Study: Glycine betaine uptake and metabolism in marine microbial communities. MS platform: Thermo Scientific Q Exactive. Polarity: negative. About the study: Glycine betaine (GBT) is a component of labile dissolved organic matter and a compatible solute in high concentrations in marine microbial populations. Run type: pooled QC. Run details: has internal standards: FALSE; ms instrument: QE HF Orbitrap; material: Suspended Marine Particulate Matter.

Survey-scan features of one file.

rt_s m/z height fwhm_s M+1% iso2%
1049 162.0664 2.4e5 13 - -
1049 177.0775 2.3e5 8 - -
1049 202.0730 2.0e5 8 - -
1050 135.9442 1.8e5 26 - -
1051 304.9206 1.6e5 45 - -
1051 214.9335 8.3e4 8 - -
1052 61.0037 2.5e5 20 - -
1052 61.0092 1.8e5 5 - -
1053 248.9223 1.4e5 11 - -
1053 115.0390 1.3e5 10 - -
1053 190.9743 9.9e4 18 - -
1055 60.8695 6.6e5 26 - -
1055 61.0044 2.1e5 6 - -
1055 222.9147 1.3e5 8 - -
1055 133.9840 9.2e4 7 - -
1056 228.9319 1.1e5 25 - -
1057 172.0621 9.8e4 11 - -
1058 61.9980 1.9e5 9 - -
1058 122.9664 1.1e5 11 - -
1061 180.9574 4.1e5 278 - -
1065 112.9981 1.4e5 41 - -
1066 136.0506 3.5e5 7 - -
1067 248.9222 1.8e5 8 - -
1067 134.9809 8.9e4 15 - -
1068 322.9187 1.1e5 8 - -
1069 125.0346 1.5e5 24 - -
1069 137.0347 1.2e5 11 - -
1069 122.9664 1.1e5 17 - -
1070 117.0183 1.2e5 74 - -
1072 256.9110 1.4e5 26 - -
1074 60.9790 2.6e5 14 - -
1074 114.9350 1.6e5 9 - -
1075 60.9571 2.2e5 10 - -
1075 146.0238 9.0e4 6 - -
1076 256.9468 1.1e5 12 - -
1076 222.9147 1.1e5 14 - -
1076 140.0455 8.3e4 5 - -
1077 100.0393 9.7e4 12 - -
1077 131.0353 5.4e5 10 - -
1077 134.0350 4.4e5 9 - -
1077 157.0511 4.4e5 10 - -
1077 130.0400 3.8e5 8 - -
1077 159.0668 2.7e5 10 - -
1077 187.0620 2.7e5 6 - -
1077 175.0618 2.5e5 14 - -
1077 189.0775 2.2e5 20 - -
1077 107.0239 2.0e5 27 - -
1077 121.0396 1.9e5 9 - -
1077 146.0350 1.9e5 9 - -
1077 108.0191 1.8e5 14 - -
1077 173.0460 1.7e5 9 - -
1077 198.0781 1.7e5 27 - -
1077 146.0714 1.4e5 8 - -
1077 76.9688 1.4e5 36 - -
1077 265.9101 1.1e5 12 - -
1079 118.0400 4.5e5 5 - -
1079 186.0780 2.4e5 17 - -
1079 228.9318 8.7e4 8 - -
1080 134.9810 1.3e5 5 - -
1080 72.0079 1.2e5 7 - -
1080 173.9769 8.4e4 7 - -
1082 227.8230 2.2e5 11 - -
1082 80.0105 1.2e5 29 - -
1083 114.9351 1.7e5 83 - -
1083 257.9214 1.5e5 13 - -
1083 112.9981 1.4e5 20 - -
1083 222.9147 1.0e5 10 - -
1085 115.0390 1.5e5 84 - -
1085 113.0345 1.3e5 10 - -
1086 130.0400 4.3e5 9 - -
1086 61.0270 2.9e5 39 - -
1086 162.0665 2.6e5 3 - -
1086 280.9056 1.3e5 85 - -
1086 188.9537 1.1e5 21 - -
1087 132.9833 3.6e5 104 - -
1087 108.0192 2.4e5 9 - -
1087 100.0028 9.9e4 5 - -
1087 138.0188 7.9e4 6 - -
1088 140.9646 3.6e5 287 - -
1088 560.8766 1.2e5 12 - -
1088 198.9555 1.0e5 10 - -
1089 61.0046 2.8e5 12 - -
1089 96.9686 1.4e5 7 - -
1091 145.0510 6.1e5 9 - -
1091 136.0506 5.0e5 5 - -
1091 120.0556 5.0e5 9 - -
1091 163.0617 4.9e5 9 - -
1091 122.0349 4.9e5 9 - -
1091 92.0242 4.5e5 15 - -
1091 123.0553 3.3e5 11 - -
1091 149.0459 2.4e5 15 - -
1091 107.0433 2.3e5 13 - -
1091 125.0345 2.2e5 17 - -
1091 111.0189 1.7e5 26 - -
1091 137.0347 1.4e5 20 - -
1091 96.0555 1.3e5 10 - -
1091 96.0080 1.2e5 9 - -
1092 131.0353 6.7e5 4 - -
1092 90.0086 6.1e5 6 - -
1092 157.0511 4.2e5 6 - -
